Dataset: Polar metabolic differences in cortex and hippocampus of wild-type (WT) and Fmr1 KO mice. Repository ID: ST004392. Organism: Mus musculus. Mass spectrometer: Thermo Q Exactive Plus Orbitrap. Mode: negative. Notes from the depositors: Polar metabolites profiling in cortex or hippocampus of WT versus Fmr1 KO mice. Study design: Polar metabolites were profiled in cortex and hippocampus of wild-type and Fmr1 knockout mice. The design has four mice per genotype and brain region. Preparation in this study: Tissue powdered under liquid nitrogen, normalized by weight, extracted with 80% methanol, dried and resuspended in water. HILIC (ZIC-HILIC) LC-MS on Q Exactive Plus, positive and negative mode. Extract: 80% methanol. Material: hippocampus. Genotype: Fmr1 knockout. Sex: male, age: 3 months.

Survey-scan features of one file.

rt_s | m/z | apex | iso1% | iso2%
612 | 361.008 | 4.2e4 | - | -
612 | 220.147 | 3.9e4 | - | -
612 | 103.039 | 3.9e4 | - | -
612 | 491.133 | 3.7e4 | - | -
612 | 199.097 | 3.5e4 | - | -
612 | 235.913 | 3.5e4 | - | -
612 | 295.228 | 3.0e4 | - | -
612 | 425.006 | 1.4e5 | 21 | -
612 | 286.070 | 8.9e4 | - | -
612 | 372.039 | 5.3e4 | - | -
612 | 465.150 | 3.2e4 | - | -
613 | 460.028 | 1.6e5 | - | -
613 | 189.051 | 1.6e5 | - | -
613 | 80.964 | 9.3e4 | - | -
613 | 182.045 | 7.8e4 | - | -
613 | 75.771 | 6.2e4 | - | -
613 | 282.963 | 5.4e4 | - | -
613 | 282.522 | 4.9e4 | - | -
614 | 643.291 | 9.9e4 | - | -
614 | 306.908 | 8.0e4 | - | -
614 | 533.103 | 5.7e4 | - | -
614 | 539.005 | 3.2e4 | - | -
614 | 602.247 | 3.1e4 | - | -
615 | 461.027 | 3.3e5 | 18 | -
615 | 226.035 | 1.7e5 | 12 | -
615 | 482.010 | 1.3e5 | - | -
615 | 742.070 | 1.1e5 | - | -
615 | 345.040 | 8.3e4 | - | -
615 | 155.045 | 7.6e4 | - | -
615 | 137.033 | 6.4e4 | - | -
615 | 306.091 | 6.4e4 | - | -
615 | 630.279 | 6.4e4 | - | -
615 | 328.937 | 5.7e4 | - | -
615 | 303.136 | 3.8e4 | - | -
615 | 108.037 | 3.7e4 | - | -
615 | 536.069 | 1.4e5 | 18 | -
615 | 444.019 | 1.4e5 | - | -
615 | 576.091 | 1.1e5 | 23 | -
615 | 481.050 | 9.9e4 | - | -
615 | 502.984 | 4.5e4 | - | -
615 | 288.081 | 3.5e4 | - | -
616 | 199.133 | 3.7e4 | - | -
616 | 150.041 | 3.2e4 | - | -
617 | 241.083 | 1.1e5 | - | -
617 | 440.028 | 7.9e4 | - | -
617 | 519.994 | 5.2e4 | - | -
618 | 615.260 | 2.2e5 | - | -
618 | 629.275 | 2.1e5 | - | -
618 | 393.008 | 1.2e5 | - | -
618 | 384.033 | 1.2e5 | 14 | -
618 | 579.987 | 4.7e4 | - | -
618 | 203.103 | 4.6e4 | - | -
618 | 123.055 | 4.5e4 | - | -
618 | 121.051 | 4.4e4 | - | -
618 | 150.066 | 3.3e4 | - | -
618 | 126.055 | 3.0e4 | - | -
618 | 262.963 | 1.2e5 | - | -
618 | 362.074 | 4.7e4 | - | -
618 | 303.112 | 3.6e4 | - | -
619 | 180.521 | 2.4e5 | - | -
619 | 80.964 | 7.6e4 | - | -
619 | 91.029 | 7.5e4 | - | -
619 | 400.994 | 4.4e4 | - | -
619 | 201.113 | 4.1e4 | - | -
619 | 747.092 | 3.7e4 | - | -
619 | 100.039 | 3.3e4 | - | -
619 | 601.244 | 8.2e4 | - | -
619 | 616.263 | 6.1e4 | - | -
621 | 364.056 | 1.7e5 | - | -
621 | 282.084 | 9.7e4 | - | -
621 | 725.110 | 9.6e4 | - | -
621 | 91.027 | 4.3e4 | - | -
621 | 195.991 | 3.4e4 | - | -
621 | 381.061 | 3.4e4 | - | -
621 | 644.294 | 4.0e4 | - | -
622 | 241.059 | 2.7e5 | 9 | -
622 | 130.032 | 2.4e5 | - | -
622 | 666.142 | 1.6e5 | - | -
622 | 285.052 | 3.1e4 | - | -
623 | 107.035 | 2.9e5 | - | -
623 | 425.081 | 1.8e5 | - | -
623 | 132.056 | 1.4e5 | - | -
623 | 548.044 | 5.3e4 | - | -
623 | 244.046 | 4.9e4 | - | -
623 | 151.539 | 4.8e4 | - | -
623 | 110.035 | 3.9e4 | - | -
623 | 536.086 | 3.6e4 | - | -
623 | 105.018 | 3.2e4 | - | -
623 | 133.086 | 3.1e4 | - | -
624 | 535.085 | 2.1e5 | 48 | -
624 | 623.083 | 4.5e4 | - | -
625 | 108.019 | 5.6e4 | - | -
625 | 105.045 | 3.9e4 | - | -
625 | 122.032 | 3.1e4 | - | -
625 | 325.065 | 1.8e5 | - | -
625 | 569.239 | 9.7e4 | 24 | -
625 | 380.015 | 9.7e4 | - | -
625 | 688.124 | 4.0e4 | - | -
625 | 426.084 | 3.4e4 | - | -
626 | 143.107 | 3.1e5 | - | -
626 | 151.037 | 2.5e5 | - | -
626 | 83.024 | 1.4e5 | - | -
626 | 145.050 | 1.3e5 | - | -
626 | 622.081 | 1.3e5 | - | -
626 | 423.042 | 9.3e4 | - | -
626 | 136.051 | 8.3e4 | - | -
626 | 92.024 | 6.0e4 | - | -
626 | 513.022 | 5.6e4 | - | -
626 | 157.051 | 5.3e4 | - | -
626 | 81.044 | 3.7e4 | - | -
626 | 95.024 | 3.7e4 | - | -
626 | 213.149 | 3.3e4 | - | -
626 | 129.042 | 3.3e4 | - | -
626 | 303.055 | 3.1e4 | - | -
627 | 370.979 | 1.2e5 | - | -
627 | 254.991 | 5.7e4 | - | -
627 | 459.066 | 5.2e4 | - | -
627 | 667.145 | 4.5e4 | - | -
628 | 156.066 | 5.7e4 | - | -
628 | 276.092 | 5.0e4 | - | -
628 | 138.019 | 4.0e4 | - | -
628 | 130.533 | 3.9e4 | - | -
628 | 186.114 | 3.4e4 | - | -
628 | 215.128 | 3.2e4 | - | -
628 | 213.007 | 3.0e4 | - | -
628 | 564.117 | 2.8e5 | 25 | -
629 | 132.029 | 3.2e5 | - | -
629 | 132.867 | 2.0e5 | - | -
629 | 114.018 | 1.6e5 | - | -
629 | 74.992 | 9.5e4 | - | -
629 | 200.056 | 8.9e4 | - | -
629 | 273.038 | 8.4e4 | - | -
629 | 127.050 | 7.3e4 | - | -
629 | 112.039 | 6.7e4 | - | -
630 | 629.157 | 3.4e4 | - | -
631 | 143.107 | 3.0e5 | - | -
631 | 744.085 | 7.9e4 | - | -
631 | 108.037 | 4.4e4 | - | -
631 | 341.039 | 3.1e4 | - | -
631 | 154.974 | 3.0e4 | - | -
631 | 593.159 | 3.0e4 | - | -
631 | 545.103 | 3.0e5 | 19 | -
631 | 445.015 | 2.0e5 | - | -
631 | 402.011 | 9.0e4 | - | -
631 | 585.096 | 4.9e4 | - | -
632 | 125.023 | 2.7e5 | - | -
632 | 318.094 | 4.2e4 | - | -
634 | 80.964 | 7.0e4 | - | -
634 | 206.967 | 3.1e4 | - | -
635 | 130.050 | 1.9e5 | - | -
635 | 371.538 | 8.3e4 | - | -
635 | 136.051 | 4.2e4 | - | -
635 | 118.040 | 3.8e4 | - | -
635 | 110.035 | 3.3e4 | - | -
635 | 125.096 | 3.1e4 | - | -
637 | 665.069 | 1.8e5 | - | -
637 | 340.940 | 4.2e4 | - | -
637 | 216.916 | 3.0e4 | - | -
637 | 416.966 | 7.6e4 | - | -
637 | 501.042 | 6.9e4 | 18 | -
637 | 243.062 | 6.0e4 | - | -
637 | 475.061 | 4.8e4 | - | -
638 | 549.098 | 4.1e4 | - | -
638 | 378.981 | 1.1e5 | - | -
638 | 402.080 | 3.0e4 | - | -
639 | 157.051 | 6.9e4 | - | -
639 | 220.178 | 4.0e4 | - | -
639 | 666.072 | 3.9e4 | - | -
640 | 476.959 | 4.4e4 | - | -
641 | 209.030 | 1.0e5 | - | -
641 | 318.989 | 7.8e4 | - | -
641 | 252.924 | 6.2e4 | - | -
641 | 149.008 | 5.2e4 | - | -
641 | 206.163 | 4.1e4 | - | -
641 | 352.969 | 3.8e4 | - | -
641 | 366.937 | 3.3e4 | - | -
641 | 332.031 | 9.2e4 | - | -
642 | 337.000 | 2.9e5 | - | -
642 | 281.004 | 1.1e5 | - | -
642 | 457.051 | 5.1e4 | - | -
642 | 133.991 | 3.2e4 | - | -
643 | 304.079 | 7.5e4 | - | -
643 | 312.891 | 5.2e4 | - | -
644 | 519.052 | 2.9e5 | 14 | -
644 | 130.050 | 1.7e5 | - | -
644 | 145.061 | 1.6e5 | - | -
644 | 273.038 | 7.6e4 | - | -
644 | 338.067 | 4.3e4 | - | -
645 | 165.040 | 1.6e5 | - | -
645 | 427.005 | 1.5e5 | 9 | -
645 | 175.998 | 9.0e4 | - | -
645 | 414.977 | 7.5e4 | 17 | -
645 | 374.986 | 5.6e4 | - | -
645 | 105.045 | 4.7e4 | - | -
645 | 150.066 | 4.6e4 | - | -
645 | 613.035 | 3.8e4 | - | -
645 | 341.109 | 3.7e4 | - | -
646 | 567.067 | 4.2e4 | - | -
647 | 148.963 | 1.3e5 | - | -
647 | 234.913 | 1.2e5 | - | -
647 | 566.107 | 4.5e4 | - | -
647 | 190.035 | 3.2e4 | - | -
648 | 633.128 | 2.8e5 | 24 | -
648 | 505.062 | 6.5e4 | 22 | -
650 | 156.935 | 1.6e5 | - | -
650 | 272.089 | 7.4e4 | 15 | -
650 | 187.024 | 6.1e4 | - | -
650 | 338.005 | 5.6e4 | - | -
650 | 474.059 | 4.7e4 | - | -
650 | 99.044 | 4.2e4 | - | -
650 | 152.926 | 3.8e4 | - | -
650 | 313.004 | 3.6e4 | - | -
650 | 203.056 | 3.1e4 | - | -
651 | 322.930 | 2.2e5 | - | -
651 | 109.039 | 2.0e5 | - | -
651 | 83.024 | 1.1e5 | - | -
651 | 82.040 | 5.3e4 | - | -
651 | 669.061 | 5.3e4 | - | -
651 | 122.035 | 5.2e4 | - | -
651 | 709.120 | 5.0e4 | - | -
651 | 136.050 | 4.8e4 | - | -
651 | 731.103 | 4.5e4 | - | -
651 | 110.035 | 3.5e4 | - | -
651 | 246.062 | 3.2e4 | - | -
651 | 113.060 | 3.1e4 | - | -
651 | 83.012 | 3.0e4 | - | -
651 | 649.099 | 4.9e4 | - | -
651 | 655.110 | 4.5e4 | - | -
653 | 96.959 | 2.6e5 | - | -
653 | 346.056 | 2.1e5 | - | -
653 | 132.867 | 1.8e5 | - | -
653 | 114.018 | 1.7e5 | - | -
653 | 306.068 | 8.8e4 | - | -
653 | 143.034 | 4.3e4 | - | -
653 | 667.065 | 1.3e5 | 33 | -
654 | 148.963 | 1.5e5 | - | -
654 | 334.958 | 1.0e5 | 10 | -
654 | 687.108 | 8.7e4 | - | -
654 | 218.012 | 4.4e4 | - | -
654 | 304.061 | 4.2e4 | - | -
654 | 400.907 | 5.1e4 | - | -
656 | 168.980 | 1.2e5 | - | -
656 | 80.964 | 8.4e4 | - | -
656 | 589.079 | 5.3e4 | - | -
656 | 324.919 | 4.6e4 | - | -
656 | 753.082 | 3.0e4 | - | -
657 | 288.950 | 5.5e4 | - | -
657 | 206.030 | 5.0e4 | - | -
657 | 329.028 | 3.8e4 | - | -
657 | 308.978 | 3.3e4 | - | -
657 | 302.065 | 5.0e4 | - | -
657 | 262.076 | 4.8e4 | - | -
658 | 247.057 | 3.3e5 | 9 | -
658 | 588.076 | 2.8e5 | - | -
658 | 130.050 | 2.5e5 | - | -
658 | 346.056 | 1.5e5 | - | -
658 | 148.051 | 8.1e4 | - | -
658 | 120.056 | 7.9e4 | - | -
658 | 157.051 | 6.7e4 | - | -
658 | 113.034 | 5.2e4 | - | -
658 | 293.534 | 4.3e4 | - | -
658 | 219.051 | 3.3e4 | - | -
659 | 276.021 | 4.1e4 | - | -
660 | 210.972 | 3.7e4 | - | -
660 | 458.949 | 3.5e4 | - | -
661 | 87.007 | 2.4e5 | - | -
661 | 229.046 | 2.1e5 | - | -
661 | 99.007 | 3.1e4 | - | -
663 | 85.028 | 2.1e5 | - | -
663 | 130.040 | 6.4e4 | - | -
663 | 519.995 | 5.5e4 | 14 | -
663 | 121.051 | 5.4e4 | - | -
663 | 296.999 | 3.0e4 | - | -
663 | 398.956 | 8.7e4 | - | -
663 | 264.943 | 4.2e4 | - | -
664 | 561.977 | 5.9e4 | 13 | -
664 | 885.042 | 3.0e4 | - | -
666 | 294.993 | 3.3e5 | 7 | -
666 | 264.952 | 2.8e5 | - | -
666 | 174.937 | 1.7e5 | - | -
666 | 372.971 | 1.5e5 | - | -
666 | 90.970 | 1.5e5 | - | -
666 | 180.521 | 4.9e4 | - | -
666 | 252.915 | 3.8e4 | - | -
666 | 463.986 | 1.3e5 | 31 | -
667 | 87.007 | 3.2e5 | - | -
667 | 143.107 | 3.2e5 | - | -
667 | 464.000 | 1.1e5 | - | -
667 | 482.962 | 9.1e4 | 10 | -
667 | 194.936 | 8.5e4 | - | -
667 | 372.985 | 7.7e4 | - | -
667 | 782.014 | 4.0e4 | - | -
667 | 356.990 | 3.9e4 | - | -
667 | 254.904 | 3.7e4 | - | -
667 | 282.953 | 3.3e4 | - | -
667 | 200.986 | 3.3e4 | - | -
667 | 345.025 | 3.0e4 | - | -
669 | 191.010 | 2.0e5 | - | -
669 | 404.044 | 9.4e4 | 14 | -
669 | 336.016 | 8.7e4 | - | -
669 | 126.055 | 3.1e4 | - | -
669 | 217.016 | 2.9e4 | - | -
670 | 90.970 | 1.8e5 | - | -
670 | 191.006 | 6.3e4 | - | -
670 | 539.985 | 6.0e4 | 17 | -
670 | 113.060 | 3.2e4 | - | -
672 | 129.091 | 2.6e5 | 10 | -
672 | 191.011 | 2.2e5 | - | -
672 | 126.988 | 4.7e4 | - | -
672 | 986.812 | 4.3e4 | - | -
672 | 130.997 | 4.1e4 | - | -
672 | 191.033 | 4.0e4 | - | -
672 | 194.027 | 3.7e4 | - | -
672 | 164.115 | 3.3e4 | - | -
672 | 458.937 | 5.8e4 | - | -
672 | 561.967 | 3.7e4 | - | -
673 | 174.012 | 5.8e4 | - | -
673 | 436.956 | 5.5e4 | - | -
673 | 98.963 | 4.1e4 | - | -
673 | 621.038 | 3.7e4 | - | -
673 | 103.039 | 3.5e4 | - | -
674 | 212.988 | 1.4e5 | - | -
674 | 625.187 | 1.1e5 | - | -
674 | 79.956 | 8.6e4 | - | -
674 | 293.997 | 7.3e4 | - | -
674 | 162.957 | 5.9e4 | - | -
674 | 199.097 | 4.3e4 | - | -
674 | 230.999 | 3.9e4 | - | -
675 | 371.974 | 4.1e4 | - | -
676 | 194.927 | 3.2e5 | - | -
676 | 143.107 | 3.2e5 | - | -
676 | 98.955 | 1.6e5 | - | -
676 | 216.909 | 1.2e5 | - | -
676 | 154.998 | 4.2e4 | - | -
676 | 310.969 | 3.5e4 | - | -
676 | 97.958 | 3.4e4 | - | -
676 | 450.948 | 3.0e4 | - | -
677 | 90.970 | 1.8e5 | - | -
677 | 147.029 | 1.3e5 | - | -
677 | 118.941 | 1.3e5 | - | -
677 | 191.105 | 5.0e4 | - | -
677 | 213.001 | 3.1e4 | - | -
677 | 214.986 | 3.0e4 | - | -
679 | 87.007 | 3.3e5 | - | -
679 | 206.038 | 1.0e5 | - | -
679 | 128.071 | 5.5e4 | - | -
679 | 190.933 | 4.9e4 | - | -
679 | 147.067 | 4.6e4 | - | -
679 | 136.939 | 3.9e4 | - | -
679 | 432.971 | 1.7e5 | 11 | -
680 | 121.028 | 3.3e5 | - | -
680 | 107.035 | 2.5e5 | - | -
680 | 109.039 | 1.9e5 | - | -
680 | 132.056 | 1.8e5 | - | -
680 | 145.050 | 1.1e5 | - | -
680 | 83.024 | 1.0e5 | - | -
680 | 148.051 | 7.4e4 | - | -
680 | 136.051 | 6.7e4 | - | -
680 | 130.040 | 6.6e4 | - | -
680 | 91.029 | 6.5e4 | - | -
680 | 560.034 | 6.3e4 | - | -
680 | 133.051 | 4.1e4 | - | -
680 | 187.144 | 4.0e4 | - | -
680 | 190.992 | 3.9e4 | - | -
680 | 124.050 | 3.6e4 | - | -
680 | 107.024 | 3.4e4 | - | -
680 | 175.061 | 3.2e4 | - | -
681 | 638.031 | 2.1e5 | - | -
682 | 129.091 | 2.3e5 | - | -
682 | 318.512 | 8.2e4 | 24 | -
682 | 216.919 | 5.3e4 | - | -
682 | 390.981 | 3.8e4 | - | -
682 | 358.055 | 3.8e4 | - | -
682 | 144.056 | 3.4e4 | - | -
682 | 186.078 | 3.2e4 | - | -
682 | 183.995 | 3.0e4 | - | -
683 | 175.024 | 2.5e5 | 6 | -
683 | 145.051 | 9.3e4 | - | -
683 | 187.024 | 7.2e4 | - | -
683 | 91.029 | 6.9e4 | - | -
683 | 134.035 | 6.6e4 | - | -
683 | 122.035 | 6.4e4 | - | -
683 | 121.051 | 6.2e4 | - | -
683 | 118.040 | 5.2e4 | - | -
683 | 157.051 | 4.9e4 | - | -
683 | 105.045 | 4.8e4 | - | -
683 | 81.044 | 4.6e4 | - | -
683 | 189.078 | 4.1e4 | - | -
683 | 86.023 | 3.8e4 | - | -
683 | 95.024 | 3.6e4 | - | -
685 | 231.031 | 1.0e5 | 33 | -
685 | 191.012 | 9.8e4 | - | -
685 | 301.531 | 7.8e4 | - | -
685 | 220.147 | 5.0e4 | 6 | -
685 | 639.034 | 3.8e4 | 35 | -
685 | 208.534 | 3.7e4 | - | -
685 | 162.066 | 3.0e4 | - | -
685 | 484.050 | 1.3e5 | - | -
686 | 525.020 | 1.9e5 | 12 | -
686 | 259.013 | 5.2e4 | - | -
